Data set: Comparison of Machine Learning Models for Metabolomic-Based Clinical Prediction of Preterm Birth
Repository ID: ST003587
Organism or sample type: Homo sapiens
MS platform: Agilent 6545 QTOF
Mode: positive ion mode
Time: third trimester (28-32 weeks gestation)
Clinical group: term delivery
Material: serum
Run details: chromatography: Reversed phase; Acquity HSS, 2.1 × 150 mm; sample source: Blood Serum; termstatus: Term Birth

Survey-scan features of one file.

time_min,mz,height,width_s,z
10.13,808.975,8.5e2,4,-
10.13,790.993,6.5e2,3,2
10.14,580.290,1.7e3,7,-
10.14,540.317,1.1e3,5,2
10.14,603.297,2.8e3,6,1
10.14,292.654,1.7e3,6,-
10.14,307.166,6.1e2,5,-
10.15,299.161,7.4e2,5,-
10.15,313.670,6.5e2,7,-
10.16,405.731,6.3e2,4,-
10.16,221.117,5.8e2,4,-
10.16,312.228,1.3e3,4,-
10.16,293.156,6.7e2,6,-
10.17,267.171,3.1e3,4,1
10.17,98.984,1.5e3,7,-
10.17,445.311,9.9e2,7,-
10.18,585.370,2.7e3,13,2
10.18,605.327,7.9e2,3,-
10.19,869.578,1.1e3,12,-
10.19,582.892,1.1e3,12,-
10.19,630.476,5.8e2,10,-
10.19,313.212,5.4e2,8,-
10.19,365.265,6.0e2,4,-
10.19,92.503,5.6e2,100,-
10.21,435.292,5.8e2,11,2
10.21,341.207,5.6e2,6,-
10.21,586.373,6.3e2,14,-
10.21,552.364,5.6e2,15,-
10.21,870.581,5.4e2,12,-
10.22,564.360,9.5e2,12,-
10.22,349.161,5.2e2,3,-
10.23,343.223,1.9e3,6,1
10.23,443.806,1.6e3,13,1
10.23,544.336,2.4e3,5,-
10.24,280.654,1.7e3,5,2
10.24,446.785,2.5e3,12,2
10.24,475.958,5.1e2,14,3
10.25,560.879,1.2e3,13,-
10.25,545.338,6.4e2,6,-
10.26,319.223,1.8e3,5,1
